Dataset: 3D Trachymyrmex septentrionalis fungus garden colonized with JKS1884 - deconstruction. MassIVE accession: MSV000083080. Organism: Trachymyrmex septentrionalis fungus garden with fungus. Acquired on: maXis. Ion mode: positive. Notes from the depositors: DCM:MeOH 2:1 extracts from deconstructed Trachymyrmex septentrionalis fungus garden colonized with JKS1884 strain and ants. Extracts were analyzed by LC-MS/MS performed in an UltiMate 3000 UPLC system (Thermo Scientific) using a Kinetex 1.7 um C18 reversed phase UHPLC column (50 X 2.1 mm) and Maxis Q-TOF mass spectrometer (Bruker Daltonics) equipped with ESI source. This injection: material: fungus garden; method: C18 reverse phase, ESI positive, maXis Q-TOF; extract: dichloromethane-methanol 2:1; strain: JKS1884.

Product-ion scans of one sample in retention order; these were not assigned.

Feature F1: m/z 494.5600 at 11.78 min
m=111.1188 h=8
m=119.9867 h=7
m=123.1295 h=8
m=156.1344 h=5
m=182.0169 h=6
m=185.0049 h=8
m=186.1757 h=5
m=194.1904 h=5
m=211.0634 h=5
m=211.2004 h=6
m=227.0340 h=6
m=239.2323 h=12
m=240.2595 h=9
m=245.2743 h=5
m=267.2596 h=6
m=280.2970 h=5
m=282.3140 h=5
m=296.2993 h=10
m=338.3766 h=6
m=352.3559 h=7
m=383.4153 h=6
m=434.9589 h=6
m=477.5252 h=12
m=492.5425 h=9
m=494.5615 h=100

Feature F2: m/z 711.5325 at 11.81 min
m=117.9609 h=4
m=120.9690 h=4
m=145.1082 h=4
m=186.1100 h=4
m=199.1441 h=4
m=226.1792 h=5
m=236.1440 h=6
m=237.1428 h=4
m=265.1843 h=4
m=270.1942 h=4
m=301.2043 h=4
m=378.3237 h=4
m=394.3482 h=3
m=395.3115 h=4
m=425.3333 h=3
m=433.3034 h=100
m=434.3129 h=23
m=435.3126 h=7
m=446.3497 h=7
m=452.3387 h=3
m=470.3231 h=4
m=474.4025 h=4
m=495.2742 h=5
m=608.4053 h=4
m=694.5132 h=4
m=709.5679 h=4
m=711.5397 h=45

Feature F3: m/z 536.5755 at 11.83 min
m=253.0431 h=3
m=256.2530 h=2
m=270.3192 h=2
m=282.2794 h=14
m=282.3154 h=5
m=283.2830 h=2
m=284.2947 h=9
m=285.2997 h=3
m=299.3055 h=4
m=300.3221 h=63
m=301.3279 h=8
m=536.5726 h=100

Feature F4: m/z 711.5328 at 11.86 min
m=95.0854 h=5
m=102.0502 h=6
m=168.1771 h=5
m=172.0915 h=4
m=187.1227 h=4
m=214.1424 h=5
m=236.0591 h=5
m=236.1570 h=5
m=250.1499 h=8
m=272.2072 h=5
m=301.2129 h=5
m=433.3068 h=100
m=434.3108 h=25
m=435.3015 h=9
m=435.3239 h=9
m=447.3500 h=7
m=474.3813 h=15
m=476.3734 h=5
m=495.2561 h=6
m=499.3761 h=4
m=708.6436 h=6
m=709.6105 h=6
m=711.5383 h=37

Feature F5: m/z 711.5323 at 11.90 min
m=236.1538 h=4
m=433.3071 h=100
m=434.3073 h=32
m=435.3104 h=10
m=474.3829 h=3
m=711.5366 h=27

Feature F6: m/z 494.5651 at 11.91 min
m=133.9755 h=4
m=163.0771 h=4
m=211.1999 h=6
m=215.0839 h=5
m=226.2528 h=4
m=235.1294 h=5
m=240.2629 h=5
m=243.2849 h=5
m=265.1649 h=5
m=267.2641 h=8
m=268.2651 h=6
m=282.3214 h=4
m=284.2928 h=4
m=285.3257 h=7
m=318.7877 h=6
m=324.3232 h=17
m=336.3619 h=4
m=342.3348 h=4
m=343.3325 h=6
m=352.3309 h=4
m=352.3634 h=7
m=352.8181 h=4
m=450.2124 h=5
m=492.5513 h=6
m=494.5594 h=100

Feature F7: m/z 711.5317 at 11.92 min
m=433.3065 h=100
m=434.3087 h=25
m=435.3157 h=4
m=711.5305 h=27

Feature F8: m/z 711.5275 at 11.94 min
m=236.1473 h=4
m=301.2068 h=4
m=433.3054 h=100
m=434.3063 h=28
m=474.3784 h=5
m=693.5428 h=3
m=709.5938 h=3
m=711.5333 h=26

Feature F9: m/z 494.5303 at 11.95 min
m=113.0965 h=41
m=116.1101 h=36
m=158.0903 h=36
m=212.2088 h=38
m=256.2519 h=31
m=269.3022 h=34
m=271.0905 h=36
m=271.3099 h=31
m=295.3078 h=61
m=300.3171 h=65
m=309.1042 h=42
m=317.0997 h=39
m=324.3273 h=100
m=336.8176 h=32
m=338.3715 h=31
m=341.3991 h=38
m=342.3359 h=36
m=343.3320 h=54
m=352.3660 h=31
m=352.3897 h=45
m=375.3210 h=36
m=420.4650 h=32
m=460.8214 h=36
m=492.5498 h=96

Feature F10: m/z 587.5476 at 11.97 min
m=127.0760 h=5
m=274.9251 h=6
m=284.3311 h=6
m=438.2071 h=7
m=496.0003 h=5
m=585.4839 h=6
m=587.5505 h=100

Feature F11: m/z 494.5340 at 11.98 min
m=95.0842 h=13
m=109.1001 h=10
m=116.1087 h=14
m=143.0641 h=9
m=181.0803 h=9
m=200.1987 h=11
m=207.0889 h=11
m=217.0298 h=9
m=226.2529 h=11
m=238.9952 h=10
m=242.2327 h=9
m=242.2845 h=12
m=256.2995 h=10
m=268.3009 h=20
m=280.8685 h=11
m=284.3222 h=29
m=309.1022 h=10
m=310.1513 h=11
m=318.7859 h=12
m=324.3035 h=11
m=338.3863 h=18
m=340.3965 h=10
m=354.3748 h=9
m=370.3442 h=9
m=492.5447 h=27
m=494.5270 h=100

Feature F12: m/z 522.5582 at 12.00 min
m=155.1454 h=3
m=157.0968 h=3
m=158.9378 h=3
m=185.1346 h=3
m=227.0382 h=3
m=239.2278 h=8
m=240.2767 h=3
m=256.2938 h=4
m=265.1336 h=3
m=267.2646 h=8
m=268.2916 h=6
m=284.3139 h=5
m=296.3078 h=3
m=296.3333 h=6
m=298.3108 h=4
m=324.3583 h=3
m=328.3527 h=9
m=329.3252 h=3
m=338.3715 h=3
m=340.3905 h=5
m=354.3832 h=3
m=356.3847 h=6
m=363.1196 h=3
m=437.1790 h=3
m=453.4656 h=3
m=468.4495 h=3
m=479.4783 h=3
m=519.6016 h=3
m=520.4448 h=3
m=520.5469 h=4
m=520.5751 h=5
m=522.5571 h=100

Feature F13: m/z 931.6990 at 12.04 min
m=137.0984 h=8
m=207.0964 h=17
m=315.1895 h=14
m=333.2007 h=24
m=335.2092 h=12
m=472.3489 h=7
m=503.3694 h=11
m=523.3387 h=20
m=525.3553 h=11
m=529.3475 h=7
m=558.3740 h=7
m=559.3865 h=7
m=597.3802 h=10
m=597.4860 h=13
m=621.4863 h=8
m=651.4467 h=16
m=652.4553 h=19
m=680.4910 h=15
m=682.5067 h=7
m=695.4813 h=7
m=735.5546 h=9
m=765.5910 h=9
m=793.6099 h=13
m=803.4957 h=7
m=803.5789 h=100
m=804.5852 h=55
m=805.5997 h=30
m=821.6295 h=10
m=845.6335 h=17
m=846.6228 h=9
m=874.6706 h=7
m=885.6631 h=15
m=886.6816 h=7
m=913.6876 h=21
m=914.6897 h=9
m=931.6950 h=48

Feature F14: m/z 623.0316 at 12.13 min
m=248.9779 h=4
m=267.9437 h=4
m=269.9353 h=6
m=274.9292 h=4
m=285.9507 h=4
m=287.9483 h=6
m=289.9372 h=9
m=290.9268 h=4
m=291.9380 h=4
m=300.3293 h=5
m=331.9508 h=6
m=351.9573 h=9
m=353.9557 h=5
m=354.9413 h=7
m=373.9655 h=6
m=391.9775 h=5
m=393.9691 h=26
m=395.9677 h=5
m=413.9745 h=14
m=414.9709 h=4
m=415.9734 h=12
m=416.9599 h=4
m=455.9889 h=18
m=457.9754 h=7
m=475.9931 h=22
m=477.9873 h=39
m=478.9844 h=7
m=540.0032 h=100
m=541.0085 h=15
m=558.0187 h=26
m=559.0208 h=4
m=602.0287 h=4
m=620.6386 h=4
m=620.7060 h=57
m=621.4147 h=5
m=623.0341 h=92

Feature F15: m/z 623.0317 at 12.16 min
m=247.9301 h=4
m=269.9383 h=5
m=274.9351 h=4
m=287.9482 h=6
m=289.9416 h=7
m=290.9288 h=4
m=309.9471 h=4
m=331.9525 h=9
m=333.9420 h=5
m=351.9540 h=6
m=353.9575 h=8
m=391.9780 h=4
m=393.9689 h=24
m=395.9683 h=6
m=413.9776 h=14
m=415.9720 h=12
m=416.9687 h=4
m=455.9863 h=26
m=457.9804 h=5
m=475.9915 h=17
m=477.9861 h=38
m=540.0043 h=100
m=541.0064 h=11
m=558.0159 h=28
m=620.6335 h=5
m=620.7044 h=26
m=623.0322 h=85

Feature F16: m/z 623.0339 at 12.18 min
m=125.9921 h=5
m=247.9330 h=4
m=274.9320 h=6
m=287.9479 h=5
m=288.9292 h=4
m=289.9447 h=6
m=290.9261 h=4
m=291.9382 h=5
m=331.9529 h=14
m=333.9499 h=4
m=351.9593 h=10
m=371.9623 h=4
m=373.9620 h=5
m=391.9803 h=4
m=393.9693 h=20
m=395.9659 h=4
m=413.9793 h=14
m=415.9694 h=14
m=416.9573 h=5
m=455.9859 h=16
m=457.9813 h=7
m=475.9888 h=20
m=477.9870 h=42
m=478.9834 h=5
m=540.0037 h=100
m=541.0076 h=11
m=558.0134 h=34
m=559.0262 h=4
m=620.7053 h=24
m=623.0312 h=95

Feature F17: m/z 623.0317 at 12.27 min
m=208.9667 h=3
m=216.9220 h=5
m=267.9383 h=4
m=274.9303 h=5
m=287.9463 h=4
m=288.9259 h=4
m=289.9396 h=5
m=291.9348 h=4
m=311.9435 h=4
m=329.9573 h=3
m=331.9528 h=13
m=333.9478 h=4
m=351.9590 h=9
m=352.9449 h=4
m=353.9538 h=4
m=373.9641 h=5
m=391.9750 h=4
m=393.9696 h=22
m=395.9720 h=7
m=413.9761 h=14
m=414.9600 h=3
m=415.9690 h=16
m=455.9854 h=21
m=457.9801 h=5
m=475.9948 h=23
m=476.9961 h=3
m=477.9889 h=36
m=478.9886 h=6
m=540.0063 h=100
m=541.0045 h=18
m=558.0148 h=30
m=559.0190 h=5
m=620.7141 h=5
m=623.0323 h=84

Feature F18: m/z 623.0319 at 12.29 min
m=216.9206 h=4
m=226.9511 h=3
m=245.9370 h=3
m=248.9777 h=4
m=267.9426 h=4
m=269.9370 h=4
m=274.9309 h=4
m=289.9458 h=9
m=290.9262 h=5
m=291.9449 h=3
m=311.9458 h=3
m=329.9582 h=4
m=331.9547 h=16
m=333.9521 h=3
m=349.9597 h=4
m=351.9604 h=10
m=353.9528 h=7
m=373.9610 h=5
m=391.9711 h=4
m=393.9740 h=29
m=395.9635 h=6
m=411.9789 h=4
m=413.9781 h=21
m=414.9709 h=4
m=415.9717 h=16
m=416.9662 h=3
m=455.9868 h=22
m=457.9832 h=8
m=475.9941 h=25
m=477.9862 h=45
m=478.9933 h=4
m=540.0058 h=100
m=541.0082 h=15
m=558.0162 h=33
m=559.0119 h=5
m=623.0308 h=94

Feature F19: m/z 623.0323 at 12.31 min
m=204.9742 h=4
m=269.9365 h=5
m=287.9460 h=4
m=289.9464 h=5
m=290.9275 h=4
m=291.9377 h=4
m=309.9496 h=4
m=311.9464 h=4
m=331.9526 h=8
m=333.9474 h=4
m=351.9561 h=8
m=353.9547 h=6
m=373.9629 h=4
m=393.9686 h=19
m=395.9646 h=6
m=413.9751 h=15
m=415.9707 h=14
m=455.9874 h=20
m=457.9821 h=8
m=475.9909 h=22
m=477.9884 h=38
m=478.9907 h=6
m=540.0049 h=93
m=541.0063 h=10
m=558.0148 h=27
m=559.0200 h=4
m=623.0308 h=100

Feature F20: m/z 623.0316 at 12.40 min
m=269.9371 h=5
m=287.9477 h=4
m=289.9428 h=7
m=290.9265 h=5
m=291.9383 h=5
m=311.9482 h=3
m=329.9601 h=4
m=331.9543 h=11
m=333.9467 h=4
m=351.9590 h=11
m=352.9451 h=4
m=353.9541 h=6
m=371.9654 h=3
m=373.9664 h=4
m=393.9703 h=25
m=395.9669 h=3
m=413.9767 h=16
m=415.9709 h=15
m=455.9865 h=21
m=457.9842 h=8
m=475.9936 h=24
m=477.9887 h=39
m=478.9869 h=5
m=494.0002 h=4
m=540.0057 h=100
m=541.0073 h=13
m=558.0164 h=35
m=559.0201 h=5
m=623.0325 h=90

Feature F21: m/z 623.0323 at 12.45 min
m=125.9907 h=4
m=204.9731 h=3
m=245.9377 h=4
m=269.9366 h=4
m=274.9327 h=4
m=287.9478 h=5
m=289.9409 h=9
m=290.9295 h=4
m=329.9568 h=4
m=331.9528 h=11
m=333.9485 h=4
m=351.9591 h=8
m=353.9560 h=5
m=373.9651 h=4
m=391.9723 h=5
m=393.9684 h=23
m=395.9627 h=5
m=411.9812 h=3
m=413.9767 h=14
m=415.9726 h=15
m=455.9869 h=20
m=457.9826 h=7
m=475.9940 h=24
m=477.9886 h=39
m=478.9868 h=5
m=540.0060 h=100
m=541.0073 h=11
m=558.0170 h=36
m=559.0150 h=4
m=623.0316 h=86

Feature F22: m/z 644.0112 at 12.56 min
m=140.9163 h=6
m=142.0190 h=8
m=170.9434 h=6
m=210.9215 h=6
m=229.9177 h=6
m=246.8579 h=7
m=250.9389 h=21
m=264.9023 h=5
m=266.9131 h=10
m=273.0420 h=5
m=310.9626 h=7
m=336.1616 h=5
m=336.8008 h=12
m=337.1978 h=6
m=353.8227 h=5
m=396.3681 h=5
m=420.8001 h=6
m=455.9858 h=7
m=456.7186 h=9
m=469.7085 h=5
m=493.7588 h=5
m=500.3568 h=7
m=510.3079 h=7
m=515.1879 h=7
m=519.0073 h=6
m=524.2496 h=5
m=535.6473 h=8
m=537.9989 h=6
m=561.9991 h=8
m=578.6024 h=7
m=602.0278 h=19
m=603.0305 h=9
m=622.0240 h=11
m=623.0327 h=8
m=629.6511 h=5
m=644.0062 h=100

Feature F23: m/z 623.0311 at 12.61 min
m=125.9925 h=3
m=269.9363 h=4
m=287.9485 h=5
m=289.9420 h=6
m=290.9241 h=4
m=291.9382 h=5
m=329.9601 h=4
m=331.9537 h=13
m=333.9477 h=4
m=351.9591 h=10
m=353.9560 h=5
m=373.9634 h=4
m=391.9721 h=3
m=393.9704 h=25
m=395.9679 h=4
m=413.9764 h=15
m=415.9720 h=15
m=455.9863 h=19
m=457.9825 h=6
m=475.9928 h=25
m=477.9886 h=41
m=478.9860 h=5
m=540.0054 h=100
m=541.0085 h=12
m=558.0162 h=35
m=559.0177 h=4
m=623.0315 h=90

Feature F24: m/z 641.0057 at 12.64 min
m=264.9197 h=5
m=266.9103 h=11
m=276.7823 h=5
m=314.1685 h=5
m=331.9588 h=7
m=354.9397 h=5
m=517.9641 h=6
m=518.8352 h=7
m=520.0299 h=7
m=535.6881 h=5
m=536.7929 h=5
m=540.0052 h=5
m=566.7813 h=9
m=581.4936 h=5
m=582.0042 h=5
m=583.8751 h=6
m=602.0235 h=100
m=603.0256 h=15
m=604.0326 h=7
m=619.3986 h=5
m=622.0327 h=12
m=623.0330 h=6
m=641.0070 h=15

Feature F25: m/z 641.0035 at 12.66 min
m=177.9765 h=7
m=184.0735 h=5
m=214.9148 h=6
m=230.8419 h=5
m=266.9206 h=5
m=281.8802 h=8
m=332.9610 h=6
m=339.8522 h=5
m=354.8932 h=7
m=358.2272 h=5
m=373.2343 h=6
m=394.9241 h=5
m=438.9156 h=6
m=447.8056 h=5
m=492.8523 h=7
m=507.2434 h=7
m=508.2177 h=6
m=533.9231 h=6
m=537.9960 h=9
m=540.0014 h=6
m=541.8024 h=6
m=542.7324 h=6
m=545.8724 h=6
m=553.3617 h=5
m=557.8735 h=5
m=578.6922 h=5
m=582.0318 h=6
m=602.0252 h=100
m=603.0267 h=31
m=622.0228 h=16
m=641.0037 h=12

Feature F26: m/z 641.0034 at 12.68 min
m=176.0217 h=6
m=232.9236 h=5
m=238.9562 h=5
m=289.1931 h=5
m=300.9826 h=6
m=342.8667 h=5
m=351.0914 h=6
m=369.0500 h=5
m=408.7978 h=5
m=443.7394 h=6
m=450.7496 h=5
m=455.9842 h=8
m=466.0627 h=10
m=481.7236 h=5
m=482.6974 h=5
m=494.2980 h=5
m=516.4240 h=6
m=518.0123 h=7
m=527.6758 h=5
m=537.9787 h=8
m=539.8290 h=5
m=540.0101 h=11
m=541.7316 h=5
m=558.0270 h=5
m=559.5006 h=6
m=568.7430 h=5
m=582.0195 h=7
m=582.1987 h=6
m=602.0214 h=100
m=602.0895 h=6
m=603.0242 h=11
m=604.0103 h=5
m=622.0333 h=16
m=623.0162 h=7
m=637.9911 h=7
m=641.0040 h=33

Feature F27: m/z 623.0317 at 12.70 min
m=269.9369 h=4
m=287.9463 h=4
m=289.9427 h=7
m=290.9269 h=4
m=291.9359 h=4
m=329.9585 h=4
m=331.9525 h=11
m=333.9503 h=4
m=351.9590 h=9
m=352.9441 h=4
m=353.9547 h=4
m=373.9624 h=4
m=391.9734 h=4
m=393.9696 h=22
m=395.9652 h=4
m=413.9756 h=16
m=415.9720 h=15
m=455.9875 h=20
m=457.9818 h=7
m=475.9927 h=24
m=477.9887 h=38
m=478.9914 h=5
m=540.0053 h=100
m=541.0072 h=13
m=558.0151 h=34
m=559.0189 h=5
m=623.0306 h=97

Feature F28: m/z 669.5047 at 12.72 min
m=247.1386 h=3
m=250.9474 h=3
m=444.8201 h=3
m=457.9759 h=7
m=461.8105 h=4
m=519.1493 h=4
m=519.9983 h=3
m=540.0009 h=7
m=541.0134 h=6
m=561.9856 h=4
m=576.9291 h=3
m=580.7115 h=3
m=581.9919 h=5
m=585.0681 h=4
m=602.0253 h=38
m=603.0256 h=6
m=622.0300 h=100
m=623.0294 h=18
m=628.9796 h=3
m=638.9813 h=5
m=640.9948 h=4
m=641.4761 h=3
m=641.5425 h=4
m=648.4994 h=5
m=657.9805 h=5

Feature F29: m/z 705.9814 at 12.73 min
m=370.9471 h=5
m=376.8963 h=5
m=393.9728 h=7
m=479.0066 h=5
m=503.9613 h=5
m=511.6906 h=5
m=515.6907 h=8
m=572.3708 h=5
m=584.0022 h=5
m=596.6929 h=5
m=602.0176 h=42
m=603.0233 h=13
m=609.4420 h=5
m=622.0293 h=26
m=627.7188 h=6
m=643.9363 h=5
m=644.0090 h=100
m=645.0198 h=16
m=651.7549 h=5
m=677.9795 h=8
m=685.9852 h=15
m=703.9786 h=9
m=705.9752 h=39

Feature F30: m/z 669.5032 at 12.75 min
m=254.9336 h=5
m=435.9713 h=4
m=478.0132 h=5
m=492.8040 h=4
m=492.8561 h=4
m=508.2349 h=4
m=535.2015 h=3
m=540.0049 h=22
m=541.0209 h=4
m=556.9592 h=4
m=558.0359 h=4
m=580.1747 h=4
m=582.0097 h=5
m=595.6782 h=3
m=602.0218 h=58
m=603.0206 h=11
m=622.0260 h=100
m=623.0333 h=16
m=624.0350 h=9
m=631.0008 h=4
m=638.9734 h=5
m=639.4880 h=4
m=639.9959 h=4
m=641.0095 h=18
m=642.0056 h=4
m=648.9915 h=3
m=656.0268 h=4
m=657.9871 h=3
m=658.0322 h=4
m=659.6467 h=4
m=659.9572 h=5

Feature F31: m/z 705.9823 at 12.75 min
m=123.1222 h=6
m=192.9038 h=8
m=205.9576 h=6
m=214.9157 h=5
m=253.9296 h=5
m=265.9169 h=5
m=267.9181 h=7
m=280.9410 h=10
m=315.8886 h=6
m=403.1479 h=7
m=414.9490 h=6
m=477.9927 h=5
m=575.2801 h=5
m=579.6950 h=7
m=582.0220 h=23
m=582.7648 h=5
m=602.0145 h=31
m=603.0170 h=8
m=621.9519 h=7
m=622.0295 h=35
m=640.9913 h=6
m=643.9305 h=6
m=644.0116 h=100
m=644.9703 h=5
m=645.0229 h=19
m=646.0266 h=9
m=653.5701 h=8
m=657.9704 h=9
m=663.9584 h=7
m=665.9742 h=6
m=685.9707 h=8
m=686.9885 h=6
m=705.9801 h=45

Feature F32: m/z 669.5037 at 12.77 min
m=137.0157 h=5
m=155.0101 h=4
m=173.0266 h=4
m=224.9015 h=3
m=232.9334 h=3
m=268.9584 h=7
m=270.8252 h=4
m=304.9070 h=3
m=361.0039 h=4
m=457.9789 h=4
m=477.9945 h=7
m=482.7450 h=3
m=487.1562 h=4
m=504.9299 h=3
m=519.9985 h=6
m=534.7950 h=3
m=540.0138 h=12
m=540.9921 h=7
m=550.9423 h=3
m=572.3007 h=3
m=581.9951 h=6
m=586.1614 h=4
m=593.5283 h=4
m=598.0219 h=3
m=602.0278 h=51
m=603.0281 h=6
m=604.0245 h=6
m=622.0273 h=100
m=623.0272 h=17
m=624.0423 h=4
m=639.9863 h=5
m=641.0057 h=16
m=641.5049 h=8
m=648.9976 h=10
m=649.5123 h=7

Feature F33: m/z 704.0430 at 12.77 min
m=106.0504 h=9
m=133.9699 h=7
m=232.9209 h=6
m=253.8882 h=6
m=413.9717 h=5
m=420.9526 h=6
m=460.6679 h=5
m=481.9129 h=6
m=542.7106 h=5
m=582.0259 h=7
m=583.0156 h=7
m=602.0252 h=36
m=622.0277 h=10
m=643.9475 h=17
m=644.0143 h=100
m=645.0164 h=9
m=659.8783 h=5
m=678.0046 h=9
m=685.9638 h=12

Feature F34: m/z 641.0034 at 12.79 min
m=338.0129 h=3
m=517.9967 h=6
m=540.0033 h=11
m=562.0209 h=5
m=582.0091 h=5
m=583.0227 h=3
m=602.0237 h=100
m=603.0283 h=18
m=622.0207 h=9
m=637.9786 h=6

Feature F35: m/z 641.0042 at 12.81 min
m=455.9798 h=4
m=517.9909 h=6
m=540.0101 h=5
m=582.0215 h=7
m=583.0173 h=4
m=602.0238 h=100
m=603.0298 h=9
m=622.0233 h=7
m=641.0056 h=7

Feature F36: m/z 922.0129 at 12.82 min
m=236.9104 h=6
m=240.9109 h=6
m=301.0658 h=6
m=301.1005 h=6
m=301.1396 h=14
m=409.4636 h=6
m=499.8278 h=6
m=523.3967 h=9
m=575.8470 h=5
m=622.0269 h=22
m=623.0333 h=6
m=644.0068 h=7
m=677.9828 h=6
m=705.9869 h=6
m=722.9638 h=6
m=729.9316 h=6
m=755.9803 h=6
m=878.9598 h=6
m=922.0156 h=100

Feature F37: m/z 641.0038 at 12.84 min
m=477.9894 h=7
m=517.9942 h=5
m=538.0192 h=3
m=540.0120 h=10
m=582.0210 h=7
m=602.0237 h=100
m=603.0230 h=13
m=619.9659 h=4
m=622.0266 h=5
m=640.9977 h=18

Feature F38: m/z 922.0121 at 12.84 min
m=301.1437 h=9
m=303.2236 h=4
m=344.9418 h=4
m=361.0063 h=4
m=585.8101 h=4
m=602.0116 h=5
m=622.0327 h=21
m=623.0610 h=4
m=713.9558 h=4
m=729.8796 h=6
m=922.0131 h=100

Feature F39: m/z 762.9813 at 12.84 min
m=125.9877 h=8
m=140.0647 h=13
m=190.9774 h=7
m=202.9989 h=7
m=250.9336 h=9
m=393.9785 h=8
m=455.9789 h=11
m=463.9004 h=7
m=475.9967 h=7
m=477.9900 h=11
m=478.9688 h=8
m=497.0062 h=6
m=501.9966 h=8
m=507.9139 h=7
m=539.9999 h=13
m=583.0082 h=9
m=602.0193 h=45
m=617.9539 h=7
m=622.0342 h=31
m=626.7779 h=6
m=674.9753 h=7
m=676.9510 h=7
m=677.9718 h=56
m=693.9647 h=8
m=694.9732 h=6
m=695.4895 h=8
m=695.9734 h=100
m=696.9826 h=7
m=705.9658 h=17
m=711.9749 h=7
m=713.9488 h=10
m=719.9658 h=8
m=721.9543 h=39
m=738.9789 h=14
m=739.9611 h=47
m=740.9767 h=12

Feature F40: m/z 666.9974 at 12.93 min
m=236.0014 h=4
m=379.2370 h=3
m=416.8045 h=3
m=477.9932 h=3
m=478.1159 h=3
m=540.0014 h=14
m=557.3467 h=3
m=582.0290 h=6
m=602.0250 h=36
m=603.0267 h=7
m=605.0291 h=3
m=618.9581 h=3
m=622.0291 h=100
m=623.0243 h=9
m=624.0349 h=5
m=631.9305 h=3
m=638.9919 h=5
m=639.4739 h=3
m=640.9899 h=4
